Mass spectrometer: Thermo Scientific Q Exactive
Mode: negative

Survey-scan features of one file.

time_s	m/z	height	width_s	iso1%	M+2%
980	155.065	8.2e4	7	-	-
982	140.963	2.6e5	2	-	-
982	239.039	1.6e5	23	-	-
984	140.964	2.2e5	10	-	-
985	155.065	7.3e4	5	-	-
985	141.070	2.4e5	6	-	-
988	104.035	6.9e4	8	-	-
990	155.065	6.7e4	9	-	-
991	154.940	4.0e4	14	-	-
993	140.964	2.0e5	4	-	-
995	141.070	1.9e5	6	-	-
997	156.998	9.5e4	77	-	-
998	154.940	3.8e4	3	-	-
1002	141.070	1.7e5	8	-	-
1006	146.908	6.0e4	19	-	-
1006	260.975	4.3e4	48	-	-
1006	154.940	4.7e4	4	-	-
1007	140.964	1.6e5	4	4	-
1010	104.035	5.7e4	8	-	-
1012	141.070	1.5e5	8	-	-
1012	147.022	5.1e4	21	-	-
1012	282.957	4.3e4	45	-	-
1013	211.882	4.6e4	36	-	-
1014	140.964	1.2e5	6	-	-
1015	140.963	1.4e5	8	-	-
1015	104.035	4.7e4	3	-	-
1015	146.909	4.4e4	13	-	-
1015	155.065	5.9e4	8	-	-
1017	173.957	5.1e4	34	-	-
1017	154.939	4.2e4	16	-	-
1017	146.908	5.4e4	16	-	-
1017	147.022	4.7e4	5	-	-
1019	147.022	4.8e4	17	-	-
1020	141.070	1.4e5	5	-	-
1023	76.970	1.8e5	83	-	-
1024	173.957	5.4e4	8	-	-
1024	104.035	4.0e4	3	-	-
1025	141.070	1.3e5	14	-	-
1028	155.063	5.0e4	16	-	-
1028	95.010	3.9e4	17	-	-
1030	313.931	3.2e5	37	-	-
1032	140.963	1.1e5	5	-	-
1032	141.069	8.7e4	3	-	-
1032	173.957	6.7e4	8	-	-
1032	154.940	5.3e4	11	-	-
1034	173.176	6.9e4	3	-	-
1034	232.924	4.6e4	103	-	-
1036	94.951	4.2e4	28	-	-
1036	104.035	3.9e4	5	-	-
1036	131.035	7.3e4	15	-	-
1037	141.069	9.0e4	3	-	-
1037	258.082	8.3e4	33	-	-
1037	173.176	7.8e4	3	-	-
1037	195.086	7.7e4	35	-	-
1037	155.062	4.3e4	3	-	-
1038	145.153	8.3e4	3	-	-
1039	255.107	2.7e5	35	9	-
1039	155.065	6.8e4	11	-	-
1039	76.970	1.9e5	19	-	-
1039	173.957	7.7e4	6	-	-
1039	178.059	4.4e4	34	-	-
1040	173.177	1.1e5	7	-	-
1041	156.077	2.2e5	34	-	-
1041	369.198	6.4e4	26	-	-
1042	155.065	7.5e4	2	-	-
1043	141.071	9.5e4	3	-	-
1043	187.128	7.3e4	26	-	-
1044	155.065	7.4e4	4	-	-
1044	104.035	4.5e4	9	-	-
1046	145.154	2.2e5	11	7	-
1046	141.070	1.0e5	3	-	-
1046	155.063	5.6e4	20	-	-
1046	95.010	4.2e4	15	-	-
1046	147.023	4.1e4	17	-	-
1046	217.057	9.5e4	38	-	-
1046	341.191	7.8e4	25	15	-
1046	236.100	7.0e4	33	-	-
1046	104.035	4.1e4	4	-	-
1047	227.101	3.1e5	32	-	-
1047	145.043	2.3e5	16	-	-
1047	174.101	1.4e5	31	9	-
1047	241.086	1.3e5	29	-	-
1047	398.123	4.9e4	41	-	-
1047	230.075	1.3e5	29	-	-
1047	173.032	1.2e5	29	-	-
1047	293.063	6.6e4	61	-	-
1047	173.957	6.6e4	7	-	-
1047	154.940	5.8e4	22	-	-
1047	175.108	4.1e4	31	-	-
1048	347.216	5.4e4	26	-	-
1048	248.072	4.4e4	59	-	-
1048	221.030	3.9e4	40	-	-
1050	173.030	7.4e4	6	11	-
1050	104.035	4.7e4	19	-	-
1050	196.994	2.7e5	78	-	-
1050	319.063	9.4e4	31	-	-
1050	271.081	6.3e4	56	-	-
1051	146.095	1.2e5	30	8	-
1051	155.065	7.2e4	11	-	-
1051	131.035	6.7e4	7	-	-
